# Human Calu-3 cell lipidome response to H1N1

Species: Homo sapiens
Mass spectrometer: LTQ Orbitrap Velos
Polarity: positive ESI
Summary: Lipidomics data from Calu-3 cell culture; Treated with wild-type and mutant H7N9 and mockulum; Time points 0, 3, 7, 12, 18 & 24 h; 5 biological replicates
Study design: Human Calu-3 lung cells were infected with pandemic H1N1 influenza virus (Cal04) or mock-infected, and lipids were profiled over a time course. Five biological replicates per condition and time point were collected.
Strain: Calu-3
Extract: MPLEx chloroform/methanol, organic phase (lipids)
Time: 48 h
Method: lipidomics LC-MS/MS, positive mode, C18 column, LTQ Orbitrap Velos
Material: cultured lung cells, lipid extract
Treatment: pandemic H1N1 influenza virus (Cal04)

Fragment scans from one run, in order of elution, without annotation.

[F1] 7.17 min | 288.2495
strong (>30%): 106.0849 227.1971
medium (5-30%): 177.0651 178.0683
weak (<5%): 236.0519 265.9381 270.2387 288.2496

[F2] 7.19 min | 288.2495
strong (>30%): 106.0764 227.2538
medium (5-30%): 88.1043 270.2312 271.2005
weak (<5%): 178.0363 206.2054 218.1353 224.1211 228.2147 229.1431 241.9917 261.0544

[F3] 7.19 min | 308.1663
strong (>30%): 238.0760 247.0691 266.9851
medium (5-30%): 105.0321 152.1049 168.0738 224.9750 229.9198 238.1510 239.1041 267.9348 290.1711
weak (<5%): 146.1734 188.0291 194.8249 224.0572 237.2032

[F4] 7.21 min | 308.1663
strong (>30%): 247.0615
medium (5-30%): 238.0806 290.2416
weak (<5%): 188.0904 233.1203 267.1533 291.2863

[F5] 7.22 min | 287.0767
strong (>30%): 177.0648 287.0768
weak (<5%): 97.0036 224.9624 235.0479

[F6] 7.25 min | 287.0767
strong (>30%): 177.0637 269.2586
medium (5-30%): 223.2317 229.1616 241.1024 259.2468 270.0846
weak (<5%): 187.1769 213.1356 226.2784 227.1872 228.2289 231.2779 243.1358 255.2336

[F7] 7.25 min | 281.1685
strong (>30%): 281.1684
medium (5-30%): 105.0322
weak (<5%): 95.0841 104.9910 109.1000 121.0994 147.0784 161.0570 169.0446 171.1099 182.1148 207.0773 235.0727 235.1129 245.0913 249.0632 263.1027 263.1541 263.1967 263.2319

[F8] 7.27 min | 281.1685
strong (>30%): 263.1245
medium (5-30%): 105.0302 193.1367 197.0582 207.0518 221.2098 223.1068 235.1780 245.1422 249.1717 253.1458 263.9988 281.1678
weak (<5%): 123.0814 141.0174 146.9899 169.0035 171.0891 203.1623 204.1842 223.9332 227.2049 236.9594 239.0657 240.0935

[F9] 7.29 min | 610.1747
strong (>30%): 285.0054 355.0647
medium (5-30%): 149.0423 221.0810 239.0911 281.0468 299.0569 344.9705 400.9787 415.0316 418.9893
weak (<5%): 167.0537 225.0379 266.9975 268.9754 373.0776

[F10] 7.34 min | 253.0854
strong (>30%): 168.9815 229.9203
medium (5-30%): 95.0845 105.0320 108.9250 109.0996 113.0944 116.9663 123.1153 126.9355 132.9612 150.9540 193.0002 193.0616 193.0982 195.0334 211.9093 235.0713 235.1088 235.1651 235.2024 239.9159 253.0864
weak (<5%): 91.0527 93.0686 98.9830 107.0835 121.0992 133.0639 135.1146 137.1306 183.1484 197.1140 207.0784 211.0271 221.0911

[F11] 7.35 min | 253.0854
strong (>30%): 235.1369
medium (5-30%): 176.9350 193.0386 194.9158 197.1825 207.1337 209.1286 211.0003 217.1155
weak (<5%): 111.1189 123.0232 137.0618 138.1367 151.0451 165.0349 169.0453 171.0905 174.9276 189.1457 209.8811 221.0422 225.0718 236.0590

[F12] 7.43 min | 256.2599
strong (>30%): 238.1953 239.1332 240.1861
medium (5-30%): 127.0245 149.1205 161.1053 194.1037 196.1670 197.0184 202.1947 211.1274 212.9475 215.0763 220.2197 221.2380 224.1183
weak (<5%): 101.0926 109.1018 114.1232 123.0196 131.0582 137.1297 139.0392 142.1060 171.0778 172.0566 186.1584 192.2331 203.1217 207.1539 209.1773 214.0291 229.2150

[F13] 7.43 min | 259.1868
strong (>30%): 203.0586
medium (5-30%): 105.0321 137.1678 167.0879 198.1825 198.8959 216.9047 241.1186 241.1551

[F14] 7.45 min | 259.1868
strong (>30%): 147.0709 241.1229 242.2155
medium (5-30%): 128.9676 137.1275 144.9995 169.0858 171.1508 175.1269 213.2261 215.9874 217.9500 227.1653
weak (<5%): 127.1340 150.0836 159.1503 185.1692 195.2010 200.9690 215.0961

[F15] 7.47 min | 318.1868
strong (>30%): 300.0600 301.1114
medium (5-30%): 113.0266 208.9701 258.0882 272.3167 276.1559 283.1582
weak (<5%): 191.0567 199.0056 231.0944 233.1158 244.0854 244.8150 248.0314 254.1867 257.1577 259.0731 260.0223 262.1235 305.3806

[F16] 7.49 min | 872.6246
strong (>30%): 687.6930
medium (5-30%): 588.1633 590.2946 671.9758 785.4688 786.4337 854.5776 855.6575 856.2772
weak (<5%): 507.0043 562.1274 586.3327 668.2329 688.5514 705.6146 753.3821 773.1558 812.6017 828.1144 830.2915 836.5721 838.5616 866.8065

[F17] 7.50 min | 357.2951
strong (>30%): 115.0374 267.9638 316.8535
medium (5-30%): 227.9222 315.1430 326.8488 343.0756
weak (<5%): 105.0322 185.0097 203.0185 237.9177 286.9981 297.1327 298.8425 317.8559

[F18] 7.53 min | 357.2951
strong (>30%): 115.0612 245.1010
medium (5-30%): 113.0435 133.0708 227.1060 297.0890 316.1833 339.0928 340.2562
weak (<5%): 283.2390 312.9852 329.7909

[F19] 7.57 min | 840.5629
strong (>30%): 207.9950
medium (5-30%): 120.9643 457.8285 633.5710 655.5507
weak (<5%): 98.8577 106.8737 125.9613 155.8457 200.2322 201.8562 223.9249 226.8342 292.9212 379.4600 382.9228 421.9699 517.7427 647.6670 750.4118 753.4620 799.4751

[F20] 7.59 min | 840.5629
strong (>30%): 655.5928
medium (5-30%): 208.0195 556.2397 633.6547 656.4813 742.6431 753.5792 822.5681 831.7878
weak (<5%): 354.4201 479.3443 506.0389 540.5083 673.7269 725.4183 730.5983 734.2786 743.8347 755.3114 764.9037 766.2133 769.4438 805.6274 809.4597 810.2533 811.4902 813.9233 825.4686

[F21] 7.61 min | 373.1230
strong (>30%): 329.0634 355.2048 357.1409
medium (5-30%): 140.0989 187.0878 223.2660 224.1745 227.0625 241.2086 242.0735 243.2159 250.9677 254.0692 259.1649 261.2044 263.0079 270.3097 286.9949 298.2031 299.1758 310.0191 310.9588 313.1097 315.1333 328.3830 330.0302 337.3319 338.3253 346.8351 356.0331 358.3340
weak (<5%): 158.9064 208.8387 245.1712 253.0916 346.0504

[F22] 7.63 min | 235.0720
strong (>30%): 193.0317 217.1074
medium (5-30%): 105.0998 165.1280 171.0029 173.1560 175.0606 179.0620 189.1312 191.0727 207.2158 218.0497
weak (<5%): 69.0828 133.1018 151.0713 157.0611 192.1957 193.9503 199.2015 203.1068

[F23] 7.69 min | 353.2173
strong (>30%): 162.0463 335.1893
medium (5-30%): 244.1775 336.1909
weak (<5%): 162.9544 279.1562 294.1264 295.0378 307.1325 322.1376

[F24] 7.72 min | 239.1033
strong (>30%): 161.0177 221.0966
medium (5-30%): 105.0576 133.0060 177.1313 179.0317 183.0868 193.1777 195.1198 203.1384 211.1811
weak (<5%): 123.0954 137.1168 163.1271 165.1551 182.2156 197.0931 207.1165 212.0178

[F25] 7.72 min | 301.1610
strong (>30%): 240.2286
medium (5-30%): 227.9222 229.9200 255.1684 255.2062 278.8102 283.0738 283.1609 284.0816
weak (<5%): 96.0291 127.0302 128.9510 177.9166 191.0431 202.9307 222.1798 237.1491

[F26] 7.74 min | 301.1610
strong (>30%): 240.2800 255.0580 283.1146 284.1261
medium (5-30%): 129.0714 217.1616 229.0927 241.2361 243.0397 245.1007 259.0414 259.8836 271.1494 293.1231
weak (<5%): 123.0960 161.1633 162.9392 177.1385 189.1265 199.1733 205.1302 211.1728 215.1253 227.0594 231.0661 239.1219 252.8193 257.1991 258.1843 272.0316

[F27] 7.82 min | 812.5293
strong (>30%): 207.9284 605.6696 627.6495 725.5350
medium (5-30%): 454.1633 645.7211 714.6968 726.5068 768.6324 794.4790
weak (<5%): 514.1847 528.3298 548.3077 553.2814 554.1814 604.6550 606.4646 625.6949 715.5878 723.3506 724.6566 749.3975 753.8911 789.4454

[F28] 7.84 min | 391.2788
strong (>30%): 149.0129 149.9529 279.0443 280.1304
medium (5-30%): 113.1142 114.1182 166.9673 167.9978 261.0565 262.1571 323.3093 347.0306 350.8840 374.1125 375.1521 383.1837
weak (<5%): 235.2077 240.1761 259.8068 297.2124 315.2955 329.2127 330.0287 332.0845 337.0327 345.3548 348.1530 357.1998 384.0991

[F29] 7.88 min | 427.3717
strong (>30%): 101.0583 111.0424 129.0526
medium (5-30%): 136.0594
weak (<5%): 92.9949 147.0629 173.0696 318.8469 334.1621 360.8291 410.2340

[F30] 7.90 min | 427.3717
strong (>30%): 269.1591
medium (5-30%): 128.9964 287.2304 409.2083
weak (<5%): 111.0660 141.0991 367.1515 369.2758 410.2976
